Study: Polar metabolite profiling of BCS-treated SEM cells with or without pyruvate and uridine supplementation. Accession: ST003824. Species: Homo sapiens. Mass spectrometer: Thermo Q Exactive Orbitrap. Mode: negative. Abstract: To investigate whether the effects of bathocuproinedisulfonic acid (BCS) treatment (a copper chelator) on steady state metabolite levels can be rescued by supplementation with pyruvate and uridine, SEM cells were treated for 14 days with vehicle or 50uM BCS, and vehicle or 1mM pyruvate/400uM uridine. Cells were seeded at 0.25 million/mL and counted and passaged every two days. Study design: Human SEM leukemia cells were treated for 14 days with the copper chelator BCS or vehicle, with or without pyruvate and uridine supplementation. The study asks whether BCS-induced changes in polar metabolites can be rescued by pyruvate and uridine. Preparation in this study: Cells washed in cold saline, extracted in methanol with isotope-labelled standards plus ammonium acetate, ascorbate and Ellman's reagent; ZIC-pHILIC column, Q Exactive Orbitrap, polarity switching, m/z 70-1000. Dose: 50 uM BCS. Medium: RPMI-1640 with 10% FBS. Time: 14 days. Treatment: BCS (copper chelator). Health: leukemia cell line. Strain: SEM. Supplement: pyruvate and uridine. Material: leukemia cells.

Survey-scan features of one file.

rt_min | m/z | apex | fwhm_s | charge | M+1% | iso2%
4.12 | 353.974 | 9.4e5 | 16 | - | - | -
4.15 | 176.984 | 1.2e6 | 10 | - | - | -
4.15 | 228.008 | 1.2e6 | 7 | - | - | -
4.15 | 340.954 | 4.9e5 | 7 | - | - | -
4.17 | 286.971 | 1.1e6 | 9 | - | - | -
4.20 | 149.997 | 1.1e6 | 7 | - | - | -
4.20 | 88.106 | 1.0e6 | 13 | - | - | -
4.20 | 189.979 | 9.8e5 | 10 | - | - | -
4.22 | 305.978 | 1.0e6 | 12 | - | - | -
4.22 | 207.982 | 9.8e5 | 6 | - | - | -
4.24 | 306.949 | 1.2e6 | 13 | - | - | -
4.24 | 395.914 | 1.2e6 | 10 | - | - | -
4.25 | 310.976 | 8.0e5 | 6 | - | - | -
4.27 | 168.045 | 1.2e6 | 16 | - | - | -
4.27 | 155.976 | 1.1e6 | 13 | - | - | -
4.27 | 367.007 | 1.1e6 | 3 | - | - | -
4.27 | 273.965 | 7.4e5 | 7 | - | - | -
4.27 | 416.946 | 5.8e5 | 13 | - | - | -
4.29 | 123.009 | 1.1e6 | 9 | - | - | -
4.29 | 140.990 | 8.7e5 | 7 | - | - | -
4.31 | 306.843 | 6.9e5 | 10 | - | - | -
4.34 | 88.106 | 1.1e6 | 10 | - | - | -
4.34 | 82.996 | 1.1e6 | 6 | - | - | -
4.34 | 200.984 | 9.2e5 | 9 | - | - | -
4.34 | 197.006 | 8.8e5 | 6 | - | - | -
4.37 | 212.017 | 1.1e6 | 13 | - | - | -
4.39 | 305.978 | 1.2e6 | 6 | - | - | -
4.41 | 303.957 | 6.1e5 | 10 | - | - | -
4.42 | 179.995 | 1.0e6 | 7 | - | - | -
4.42 | 246.985 | 9.5e5 | 23 | - | - | -
4.42 | 278.983 | 9.1e5 | 18 | - | - | -
4.42 | 257.921 | 8.3e5 | 9 | - | - | -
4.44 | 229.998 | 1.3e6 | 7 | - | - | -
4.47 | 88.107 | 1.2e6 | 9 | - | - | -
4.48 | 263.973 | 7.1e5 | 15 | - | - | -
4.51 | 396.021 | 1.3e6 | 7 | - | - | -
4.51 | 307.015 | 1.2e6 | 9 | - | - | -
4.51 | 367.007 | 1.2e6 | 4 | - | - | -
4.51 | 155.976 | 1.3e6 | 12 | - | - | -
4.51 | 167.005 | 1.2e6 | 6 | - | - | -
4.53 | 306.842 | 9.1e5 | 10 | - | - | -
4.54 | 202.013 | 1.0e6 | 10 | - | - | -
4.59 | 168.045 | 1.1e6 | 7 | - | - | -
4.59 | 305.978 | 1.1e6 | 6 | - | - | -
4.61 | 141.985 | 1.1e6 | 7 | - | - | -
4.64 | 188.984 | 1.3e6 | 6 | - | - | -
4.64 | 156.959 | 1.1e6 | 7 | - | - | -
4.64 | 151.994 | 1.1e6 | 7 | - | - | -
4.66 | 275.013 | 1.2e6 | 10 | - | - | -
4.66 | 247.977 | 1.1e6 | 6 | - | - | -
4.69 | 228.008 | 1.2e6 | 13 | - | - | -
4.69 | 139.029 | 9.8e5 | 32 | - | - | -
4.71 | 335.016 | 1.2e6 | 12 | - | - | -
4.76 | 243.062 | 1.2e6 | 6 | - | - | -
4.78 | 367.007 | 1.3e6 | 16 | - | - | -
4.83 | 202.013 | 1.1e6 | 6 | - | - | -
4.83 | 338.958 | 9.7e5 | 4 | - | - | -
4.85 | 260.013 | 8.2e5 | 6 | - | - | -
4.93 | 243.989 | 9.9e5 | 92 | - | - | -
4.93 | 306.843 | 9.4e5 | 15 | - | - | -
4.95 | 303.957 | 7.7e5 | 31 | - | - | -
4.95 | 307.127 | 1.1e6 | 41 | - | - | -
5.03 | 155.989 | 1.0e6 | 6 | - | - | -
5.03 | 286.971 | 8.1e5 | 6 | - | - | -
5.05 | 241.974 | 1.0e6 | 8 | - | - | -
5.07 | 263.973 | 8.8e5 | 7 | - | - | -
5.08 | 275.014 | 9.0e5 | 4 | - | - | -
5.12 | 259.096 | 8.8e5 | 7 | - | - | -
5.17 | 88.218 | 8.2e5 | 6 | - | - | -
5.20 | 275.013 | 7.6e5 | 6 | - | - | -
5.22 | 138.942 | 1.1e6 | 10 | - | - | -
5.22 | 76.748 | 7.2e5 | 6 | - | - | -
5.27 | 303.957 | 6.4e5 | 10 | - | - | -
5.27 | 306.843 | 1.0e6 | 7 | - | - | -
5.29 | 167.988 | 1.3e6 | 12 | - | - | -
5.29 | 335.016 | 1.1e6 | 6 | - | - | -
5.32 | 88.218 | 1.1e6 | 10 | - | - | -
5.39 | 228.008 | 1.3e6 | 7 | - | - | -
5.39 | 396.175 | 9.2e5 | 6 | - | - | -
5.42 | 273.965 | 8.1e5 | 6 | - | - | -
5.49 | 198.986 | 1.0e6 | 6 | - | - | -
5.51 | 138.943 | 1.3e6 | 12 | - | - | -
5.54 | 258.034 | 8.6e5 | 4 | - | - | -
5.56 | 303.957 | 7.7e5 | 6 | - | - | -
5.61 | 258.033 | 9.4e5 | 4 | - | - | -
5.64 | 258.025 | 1.2e6 | 15 | - | - | -
5.64 | 88.218 | 9.9e5 | 7 | - | - | -
5.66 | 243.985 | 1.2e6 | 6 | - | - | -
5.66 | 244.007 | 8.3e5 | 6 | - | - | -
5.68 | 257.937 | 1.3e6 | 8 | - | - | -
5.68 | 229.998 | 1.2e6 | 6 | - | - | -
5.71 | 88.107 | 1.3e6 | 6 | - | - | -
5.71 | 202.987 | 1.2e6 | 6 | - | - | -
5.71 | 257.930 | 8.9e5 | 4 | - | - | -
5.73 | 353.974 | 1.1e6 | 3 | - | - | -
5.76 | 812.923 | 1.3e6 | 18 | - | - | -
5.76 | 594.978 | 1.1e6 | 10 | - | - | -
5.76 | 126.986 | 8.7e5 | 7 | - | - | -
5.78 | 120.999 | 1.2e6 | 18 | - | - | -
5.78 | 103.040 | 5.2e5 | 4 | - | - | -
5.81 | 123.015 | 1.1e6 | 28 | - | - | -
5.81 | 75.009 | 8.1e5 | 24 | - | - | -
5.81 | 378.969 | 5.1e5 | 9 | - | - | -
5.81 | 223.028 | 3.7e5 | 3 | - | - | -
5.81 | 299.034 | 2.1e5 | 9 | - | - | -
5.83 | 595.983 | 2.3e5 | 9 | - | - | -
5.83 | 246.005 | 2.3e5 | 7 | - | - | -
5.83 | 368.010 | 6.4e5 | 54 | - | - | -
5.83 | 168.008 | 4.1e5 | 10 | - | - | -
5.83 | 187.042 | 3.6e5 | 6 | - | - | -
5.83 | 277.019 | 3.2e5 | 4 | - | - | -
5.83 | 93.034 | 3.1e5 | 13 | - | - | -
5.83 | 84.332 | 2.6e5 | 6 | - | - | -
5.83 | 281.248 | 2.3e5 | 6 | - | - | -
5.83 | 294.179 | 1.8e5 | 9 | - | - | -
5.85 | 256.236 | 4.9e5 | 83 | - | - | -
5.85 | 588.991 | 1.6e5 | 12 | - | - | -
5.86 | 199.170 | 7.2e5 | 143 | - | - | -
5.86 | 286.919 | 6.5e5 | 69 | 1 | 12 | 51
5.86 | 625.952 | 5.9e5 | 14 | - | - | -
5.86 | 297.047 | 4.1e5 | 22 | - | - | -
5.86 | 284.268 | 3.9e5 | 24 | - | - | -
5.86 | 220.179 | 3.2e5 | 9 | - | - | -
5.86 | 247.011 | 2.3e5 | 28 | - | - | -
5.86 | 196.040 | 2.2e5 | 36 | - | - | -
5.86 | 135.945 | 2.0e5 | 12 | - | - | -
5.86 | 165.993 | 1.5e5 | 12 | - | - | -
5.86 | 255.062 | 1.4e5 | 6 | - | - | -
5.88 | 596.981 | 9.0e4 | 7 | - | - | -
5.88 | 227.202 | 4.3e5 | 48 | - | - | -
5.88 | 84.332 | 2.7e5 | 6 | - | - | -
5.88 | 201.982 | 1.4e5 | 21 | - | - | -
5.88 | 297.153 | 1.2e5 | 6 | - | - | -
5.88 | 261.061 | 1.2e5 | 4 | - | - | -
5.88 | 561.990 | 7.9e4 | 7 | - | - | -
5.90 | 298.048 | 7.8e4 | 15 | - | - | -
5.91 | 394.987 | 6.5e5 | 6 | - | - | -
5.91 | 166.054 | 4.5e5 | 27 | - | - | -
5.91 | 106.996 | 4.1e5 | 9 | - | - | -
5.91 | 371.066 | 1.9e5 | 9 | - | - | -
5.91 | 144.030 | 1.8e5 | 27 | - | - | -
5.91 | 242.176 | 1.8e5 | 9 | - | - | -
5.93 | 99.009 | 1.2e6 | 7 | - | - | -
5.93 | 112.988 | 9.0e5 | 7 | - | - | -
5.93 | 214.009 | 2.1e5 | 37 | - | - | -
5.93 | 264.160 | 1.7e5 | 7 | - | - | -
5.93 | 156.001 | 1.3e5 | 10 | - | - | -
5.93 | 118.030 | 1.3e5 | 12 | - | - | -
5.93 | 322.981 | 9.6e4 | 3 | - | - | -
5.93 | 253.217 | 6.7e4 | 6 | - | - | -
5.95 | 275.044 | 1.0e5 | 10 | - | - | -
5.96 | 293.175 | 5.7e5 | 45 | - | - | -
5.96 | 151.040 | 2.8e5 | 39 | - | - | -
5.96 | 233.155 | 2.6e5 | 146 | - | - | -
5.96 | 150.002 | 1.8e5 | 7 | - | - | -
5.96 | 183.103 | 1.6e5 | 22 | - | - | -
5.96 | 163.062 | 8.9e4 | 6 | - | - | -
5.96 | 585.982 | 8.4e4 | 10 | - | - | -
5.98 | 339.200 | 1.8e5 | 15 | - | - | -
5.98 | 226.018 | 1.3e5 | 4 | - | - | -
5.98 | 277.020 | 1.1e5 | 7 | - | - | -
5.98 | 80.780 | 1.0e5 | 6 | - | - | -
5.98 | 222.982 | 9.7e4 | 6 | - | - | -
5.98 | 274.007 | 8.2e4 | 7 | - | - | -
5.98 | 228.978 | 7.9e4 | 3 | - | - | -
5.98 | 72.993 | 7.5e4 | 7 | - | - | -
6.00 | 814.921 | 1.4e5 | 9 | - | - | -
6.00 | 208.986 | 1.3e5 | 18 | - | - | -
6.00 | 159.066 | 1.1e5 | 13 | - | - | -
6.00 | 231.012 | 8.9e4 | 10 | - | - | -
6.00 | 233.015 | 8.6e4 | 6 | - | - | -
6.00 | 248.081 | 5.9e4 | 7 | - | - | -
6.00 | 257.239 | 5.7e4 | 6 | - | - | -
6.03 | 117.019 | 4.2e5 | 43 | - | - | -
6.03 | 265.148 | 7.3e4 | 18 | - | - | -
6.05 | 363.031 | 1.3e5 | 9 | - | - | -
6.05 | 87.009 | 6.6e5 | 12 | - | - | -
6.05 | 118.014 | 1.9e5 | 21 | - | - | -
6.05 | 563.007 | 1.6e5 | 18 | - | - | -
6.05 | 415.009 | 1.5e5 | 21 | - | - | -
6.05 | 110.025 | 1.5e5 | 10 | - | - | -
6.05 | 127.040 | 1.2e5 | 7 | - | - | -
6.05 | 291.007 | 5.8e4 | 12 | - | - | -
6.05 | 581.003 | 5.3e4 | 11 | - | - | -
6.07 | 362.946 | 1.3e5 | 15 | - | - | -
6.08 | 130.023 | 7.5e5 | 28 | - | - | -
6.08 | 71.014 | 4.0e5 | 40 | - | - | -
6.08 | 275.027 | 2.0e5 | 9 | - | - | -
6.08 | 241.217 | 2.0e5 | 28 | - | - | -
6.08 | 88.988 | 1.5e5 | 25 | - | - | -
6.08 | 135.971 | 1.5e5 | 22 | - | - | -
6.08 | 154.014 | 1.1e5 | 6 | - | - | -
6.08 | 170.028 | 1.1e5 | 7 | - | - | -
6.08 | 114.020 | 1.0e5 | 30 | - | - | -
6.08 | 173.118 | 9.6e4 | 7 | - | - | -
6.08 | 84.444 | 9.5e4 | 6 | - | - | -
6.08 | 91.029 | 8.5e4 | 7 | - | - | -
6.08 | 154.047 | 8.2e4 | 6 | - | - | -
6.08 | 89.047 | 8.1e4 | 13 | - | - | -
6.08 | 258.062 | 7.3e4 | 6 | - | - | -
